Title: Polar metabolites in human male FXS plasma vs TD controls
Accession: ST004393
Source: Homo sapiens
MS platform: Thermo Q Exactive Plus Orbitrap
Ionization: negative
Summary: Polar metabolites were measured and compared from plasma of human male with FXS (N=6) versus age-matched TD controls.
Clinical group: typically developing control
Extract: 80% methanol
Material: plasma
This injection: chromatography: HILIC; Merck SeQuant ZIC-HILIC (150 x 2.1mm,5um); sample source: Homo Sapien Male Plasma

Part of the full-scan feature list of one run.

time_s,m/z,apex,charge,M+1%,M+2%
522,282.253,6.7e4,-,-,-
523,683.035,1.3e5,-,-,-
523,99.044,1.1e5,-,-,-
523,78.973,9.0e4,-,-,-
523,138.019,7.1e4,-,-,-
525,130.050,2.1e5,-,-,-
525,86.023,1.9e5,-,-,-
525,177.992,1.3e5,-,-,-
525,137.023,9.1e4,-,-,-
525,166.017,7.7e4,-,-,-
525,154.050,7.4e4,-,-,-
525,158.126,6.7e4,-,-,-
525,279.233,1.1e5,-,-,-
526,107.024,2.0e5,-,-,-
526,113.034,1.1e5,-,-,-
526,96.968,7.4e4,-,-,-
526,72.992,6.6e4,-,-,-
528,174.088,7.2e5,1,9,-
528,356.992,6.1e5,1,12,-
528,175.994,2.8e5,-,-,-
528,176.992,1.8e5,-,-,-
528,504.126,1.2e5,-,-,-
528,290.100,7.4e4,-,-,-
528,607.133,2.8e5,-,-,-
528,271.052,1.1e5,-,-,-
529,351.997,9.1e4,-,-,-
529,100.984,8.2e4,-,-,-
529,292.892,6.4e4,-,-,-
529,406.902,9.4e4,-,-,-
529,369.083,7.4e4,-,-,-
529,667.059,6.4e4,-,-,-
530,645.079,4.4e5,1,24,-
530,315.061,4.0e5,-,-,-
530,315.057,3.7e5,-,-,-
530,136.043,1.8e5,-,-,-
530,315.017,1.7e5,-,-,-
530,94.991,1.6e5,-,-,-
530,78.760,1.3e5,-,-,-
530,106.980,1.3e5,-,-,-
530,120.995,1.1e5,-,-,-
530,103.998,1.0e5,-,-,-
530,123.901,8.2e4,-,-,-
530,154.086,8.1e4,-,-,-
530,136.039,7.5e4,-,-,-
530,193.071,7.1e4,-,-,-
530,75.677,6.6e4,-,-,-
530,169.051,6.4e4,-,-,-
531,314.983,1.2e5,-,-,-
531,315.096,9.8e4,-,-,-
531,315.223,8.9e4,-,-,-
531,328.969,7.9e4,-,-,-
531,329.086,6.5e4,-,-,-
532,173.008,4.3e5,-,-,-
532,224.023,3.4e5,-,-,-
532,201.088,1.1e5,-,-,-
532,143.082,7.2e4,-,-,-
532,230.068,7.0e4,-,-,-
532,139.039,6.7e4,-,-,-
532,124.006,6.4e4,-,-,-
532,342.998,6.6e4,-,-,-
532,505.542,6.5e4,-,-,-
535,173.496,1.2e5,-,-,-
535,143.070,8.6e4,-,-,-
535,244.001,7.3e4,-,-,-
535,347.003,7.3e5,-,-,-
535,603.260,8.9e4,-,-,-
535,677.041,6.4e4,-,-,-
535,316.053,6.3e4,-,-,-
536,133.051,4.2e5,-,-,-
536,721.069,2.4e5,-,-,-
536,157.021,1.5e5,-,-,-
536,291.134,1.5e5,-,-,-
536,193.071,1.3e5,-,-,-
536,162.077,9.9e4,-,-,-
536,674.039,9.2e4,1,49,-
536,166.050,8.8e4,-,-,-
536,96.044,7.4e4,-,-,-
536,328.975,6.7e4,-,-,-
536,329.057,1.3e5,-,-,-
536,329.062,8.3e4,-,-,-
538,88.039,5.2e5,-,-,-
538,348.998,3.3e5,-,-,-
538,86.023,2.1e5,-,-,-
538,94.976,1.8e5,-,-,-
538,661.072,1.8e5,-,-,-
538,172.997,1.5e5,-,-,-
538,165.009,1.3e5,-,-,-
538,989.106,1.1e5,-,-,-
538,189.040,9.0e4,-,-,-
538,171.077,8.4e4,-,-,-
538,192.087,7.0e4,-,-,-
538,291.032,1.5e5,-,-,-
538,678.040,1.3e5,-,-,-
538,328.992,8.6e4,-,-,-
538,670.560,7.7e4,-,-,-
539,108.019,3.9e5,-,-,-
539,133.050,3.7e5,-,-,-
539,150.066,3.4e5,-,-,-
539,152.045,1.7e5,-,-,-
539,76.003,1.5e5,-,-,-
539,109.003,1.5e5,-,-,-
539,139.050,1.4e5,-,-,-
539,140.045,1.2e5,-,-,-
539,96.055,1.1e5,-,-,-
539,176.057,1.1e5,-,-,-
539,123.030,1.0e5,-,-,-
539,176.046,9.4e4,-,-,-
539,164.939,9.3e4,-,-,-
539,104.024,8.3e4,-,-,-
539,248.097,7.7e4,-,-,-
539,203.093,6.7e4,-,-,-
539,486.061,6.7e4,-,-,-
540,122.035,7.1e5,-,-,-
540,82.028,6.6e5,-,-,-
540,75.007,5.7e5,-,-,-
540,136.050,5.3e5,-,-,-
540,81.044,4.5e5,-,-,-
540,82.040,3.9e5,-,-,-
540,124.050,3.5e5,-,-,-
540,125.034,3.1e5,-,-,-
540,138.066,2.2e5,-,-,-
540,94.003,2.0e5,-,-,-
540,135.030,2.0e5,-,-,-
540,150.030,1.9e5,-,-,-
540,146.035,1.8e5,-,-,-
540,114.018,1.8e5,-,-,-
540,97.039,1.8e5,-,-,-
540,158.046,1.4e5,-,-,-
540,138.030,1.3e5,-,-,-
540,123.019,1.2e5,-,-,-
540,133.059,1.2e5,-,-,-
540,113.034,1.2e5,-,-,-
540,178.061,1.1e5,-,-,-
540,120.019,1.1e5,-,-,-
540,148.062,1.1e5,-,-,-
541,429.027,8.4e4,-,-,-
542,93.033,6.5e5,-,-,-
542,88.039,4.9e5,-,-,-
542,122.024,4.5e5,-,-,-
542,447.038,2.1e5,1,29,-
542,94.983,1.8e5,-,-,-
542,290.100,1.6e5,-,-,-
542,291.239,1.4e5,-,-,-
542,290.922,1.2e5,-,-,-
542,140.071,1.1e5,-,-,-
542,283.046,8.4e4,-,-,-
542,505.542,7.7e4,-,-,-
542,91.039,6.6e4,-,-,-
542,291.132,1.3e5,-,-,-
542,291.047,9.3e4,-,-,-
542,291.115,8.7e4,-,-,-
543,175.024,3.4e5,-,-,-
543,166.014,2.9e5,-,-,-
543,190.017,1.3e5,-,-,-
543,659.570,1.3e5,-,-,-
543,134.017,9.7e4,-,-,-
543,180.033,9.7e4,-,-,-
543,291.247,8.7e4,-,-,-
543,291.041,8.2e4,-,-,-
543,95.012,7.4e4,-,-,-
545,112.039,5.3e5,-,-,-
545,139.006,2.2e5,-,-,-
545,118.021,7.9e4,-,-,-
545,274.105,6.3e5,-,-,-
545,300.005,1.4e5,-,-,-
545,255.100,8.7e4,-,-,-
545,315.027,7.3e4,-,-,-
545,226.073,7.1e4,-,-,-
546,260.023,7.1e5,-,-,-
546,108.019,6.0e5,-,-,-
546,133.051,5.6e5,-,-,-
546,130.086,3.7e5,-,-,-
546,149.046,3.6e5,-,-,-
546,274.003,3.2e5,-,-,-
546,177.077,2.5e5,-,-,-
546,99.019,2.5e5,-,-,-
546,184.062,2.4e5,-,-,-
546,94.003,2.3e5,-,-,-
546,160.062,2.1e5,-,-,-
546,305.099,1.9e5,-,-,-
546,96.008,1.9e5,-,-,-
546,340.022,1.6e5,-,-,-
546,146.054,1.5e5,-,-,-
546,113.034,1.5e5,-,-,-
546,111.055,1.4e5,-,-,-
546,225.089,1.4e5,-,-,-
546,164.082,1.2e5,-,-,-
546,177.040,1.2e5,-,-,-
546,110.043,1.2e5,-,-,-
546,148.062,1.1e5,-,-,-
546,96.055,1.1e5,-,-,-
546,118.003,1.1e5,-,-,-
546,157.013,1.0e5,-,-,-
546,165.077,9.5e4,-,-,-
546,176.046,9.5e4,-,-,-
546,103.998,8.9e4,-,-,-
546,72.008,8.5e4,-,-,-
546,253.032,8.2e4,-,-,-
546,251.003,7.1e4,-,-,-
546,223.073,6.8e4,-,-,-
546,154.959,6.4e4,-,-,-
548,342.000,6.5e5,1,9,-
548,135.944,6.0e5,-,-,-
548,265.148,2.7e5,1,21,-
548,137.939,2.6e5,-,-,-
548,204.981,1.6e5,-,-,-
548,315.057,8.5e4,-,-,-
548,127.003,7.3e4,-,-,-
548,315.060,7.2e4,-,-,-
548,246.968,1.5e5,-,-,-
548,324.946,1.1e5,-,-,-
548,294.993,8.6e4,-,-,-
548,516.029,7.9e4,-,-,-
549,189.003,4.8e5,-,-,-
549,172.024,2.1e5,-,-,-
549,390.982,1.9e5,-,-,-
549,372.971,1.7e5,-,-,-
549,168.990,1.0e5,-,-,-
549,138.019,7.8e4,-,-,-
549,174.946,7.5e4,-,-,-
549,163.024,7.2e4,-,-,-
550,116.034,2.5e5,-,-,-
550,94.976,2.1e5,-,-,-
550,135.030,1.2e5,-,-,-
550,211.073,1.1e5,-,-,-
550,175.017,8.2e4,-,-,-
550,158.126,6.4e4,-,-,-
552,209.030,7.1e5,1,8,-
552,165.040,4.0e5,-,-,-
552,83.012,3.8e5,-,-,-
552,284.974,1.2e5,-,-,-
552,94.988,8.9e4,-,-,-
553,99.007,5.9e5,-,-,-
553,74.992,1.5e5,-,-,-
553,188.985,7.8e4,-,-,-
553,460.973,7.0e4,-,-,-
554,442.963,1.7e5,1,26,-
555,75.007,6.3e5,-,-,-
555,110.975,1.6e5,-,-,-
555,135.970,1.4e5,-,-,-
555,143.070,9.3e4,-,-,-
555,520.940,9.9e4,-,-,-
556,227.982,2.5e5,-,-,-
556,139.039,7.6e4,-,-,-
558,151.984,2.2e5,-,-,-
558,129.031,1.9e5,-,-,-
558,247.031,1.7e5,-,-,-
558,212.005,9.8e4,-,-,-
558,76.003,8.7e4,-,-,-
558,140.034,8.2e4,-,-,-
558,185.154,7.1e4,-,-,-
558,140.045,6.7e4,-,-,-
559,78.966,4.1e5,-,-,-
559,94.970,7.7e4,-,-,-
559,396.957,7.1e4,1,17,-
559,233.078,6.9e4,-,-,-
561,94.976,2.1e5,-,-,-
561,305.034,2.0e5,-,-,-
561,127.039,8.5e4,-,-,-
561,260.999,2.8e5,-,-,-
562,261.029,2.6e5,1,5,10
563,88.039,4.8e5,-,-,-
563,147.055,6.3e4,-,-,-
565,121.051,6.9e5,-,-,-
565,118.040,6.4e5,-,-,-
565,157.051,5.9e5,-,-,-
565,91.029,5.8e5,-,-,-
565,171.067,5.5e5,-,-,-
565,120.056,4.9e5,-,-,-
565,130.040,4.6e5,-,-,-
565,133.051,4.4e5,-,-,-
565,147.067,3.8e5,-,-,-
565,172.062,2.5e5,-,-,-
565,187.062,2.2e5,-,-,-
565,144.056,2.2e5,-,-,-
565,158.046,2.1e5,-,-,-
565,210.078,2.0e5,-,-,-
565,190.073,2.0e5,-,-,-
565,214.073,1.9e5,-,-,-
565,133.040,1.9e5,-,-,-
565,119.024,1.8e5,-,-,-
565,116.024,1.7e5,-,-,-
565,213.089,1.7e5,-,-,-
565,123.019,1.5e5,-,-,-
565,185.082,1.3e5,-,-,-
565,200.057,1.3e5,-,-,-
565,135.030,1.3e5,-,-,-
565,183.067,1.2e5,-,-,-
565,119.060,1.2e5,-,-,-
565,191.057,1.1e5,-,-,-
565,120.019,1.1e5,-,-,-
565,161.082,1.1e5,-,-,-
565,199.062,1.1e5,-,-,-
565,89.013,1.1e5,-,-,-
565,212.094,1.1e5,-,-,-
565,166.061,1.1e5,-,-,-
565,108.055,1.1e5,-,-,-
565,200.093,9.9e4,-,-,-
565,239.105,9.8e4,-,-,-
565,199.073,9.4e4,-,-,-
565,181.071,9.3e4,-,-,-
565,94.988,9.2e4,-,-,-
565,176.057,8.9e4,-,-,-
565,158.035,8.5e4,-,-,-
565,205.072,8.0e4,-,-,-
565,169.051,8.0e4,-,-,-
565,135.067,7.9e4,-,-,-
565,172.051,7.8e4,-,-,-
565,176.046,7.7e4,-,-,-
565,191.093,7.7e4,-,-,-
565,204.088,7.7e4,-,-,-
565,110.043,7.3e4,-,-,-
565,217.072,6.9e4,-,-,-
565,117.055,6.6e4,-,-,-
566,164.046,1.7e5,-,-,-
566,138.030,1.1e5,-,-,-
566,203.057,8.6e4,-,-,-
566,279.072,6.6e4,-,-,-
568,148.990,9.3e4,-,-,-
568,167.001,6.7e4,-,-,-
568,286.912,5.0e5,-,-,-
568,288.909,2.2e5,-,-,-
569,155.946,7.4e5,-,-,-
569,93.033,5.6e5,-,-,-
569,77.968,5.3e5,-,-,-
569,103.002,3.7e5,-,-,-
569,287.912,8.8e4,-,-,-
571,233.924,6.3e5,1,9,-
571,234.921,3.6e5,-,-,-
571,294.888,2.7e5,-,-,-
571,312.899,1.8e5,-,-,-
571,364.889,1.3e5,-,-,-
571,180.033,1.1e5,-,-,-
571,313.931,7.6e4,-,-,-
572,133.050,3.5e5,-,-,-
572,172.950,1.5e5,-,-,-
572,166.017,1.0e5,-,-,-
572,274.141,6.5e4,-,-,-
572,95.012,6.4e4,-,-,-
574,94.950,9.0e4,-,-,-
574,164.071,6.8e4,-,-,-
575,172.965,1.2e5,-,-,-
575,134.972,1.1e5,-,-,-
575,133.018,9.8e4,-,-,-
575,175.954,8.3e4,-,-,-
575,352.858,8.3e4,-,-,-
575,333.059,6.8e4,-,-,-
576,194.939,2.7e5,-,-,-
576,182.996,1.6e5,-,-,-
576,228.915,6.5e4,-,-,-
576,234.933,6.4e4,-,-,-
577,236.988,1.6e5,-,-,-
578,75.007,5.3e5,-,-,-
578,221.012,2.6e5,1,3,-
578,154.061,1.9e5,-,-,-
578,165.018,1.6e5,-,-,-
578,72.992,1.4e5,-,-,-
578,132.019,1.0e5,-,-,-
578,146.054,8.7e4,-,-,-
578,166.050,6.7e4,-,-,-
579,163.024,1.8e5,-,-,-
579,225.089,1.4e5,-,-,-
579,215.032,1.1e5,-,-,-
579,84.942,7.1e4,-,-,-
579,187.097,6.4e4,-,-,-
581,176.001,9.2e4,-,-,-
581,201.037,8.5e4,-,-,-
581,239.023,6.9e4,-,-,-
581,401.070,1.4e5,1,14,-
582,261.073,3.3e5,1,12,-
582,311.902,2.6e5,-,-,-
582,156.951,1.1e5,-,-,-
582,167.020,8.6e4,-,-,-
582,137.023,7.8e4,-,-,-
584,372.866,8.6e4,-,-,-
584,117.055,6.8e4,-,-,-
584,308.099,1.1e5,-,-,-
585,133.051,4.6e5,-,-,-
585,430.836,9.1e4,-,-,-
585,136.039,7.7e4,-,-,-
585,343.067,7.2e4,-,-,-
585,268.902,6.6e4,-,-,-
587,105.045,4.8e5,-,-,-
587,144.056,2.8e5,-,-,-
587,133.040,2.2e5,-,-,-
587,119.024,2.2e5,-,-,-
587,158.046,1.9e5,-,-,-
587,201.077,1.8e5,-,-,-
587,261.008,1.7e5,-,-,-
587,188.057,1.7e5,-,-,-
587,196.062,1.6e5,-,-,-
587,161.082,1.5e5,-,-,-
587,185.082,1.5e5,-,-,-
587,120.019,1.4e5,-,-,-
587,174.066,1.4e5,-,-,-
587,166.061,1.2e5,-,-,-
587,158.035,1.1e5,-,-,-
587,211.073,1.1e5,-,-,-
587,119.060,1.1e5,-,-,-
587,199.062,1.0e5,-,-,-
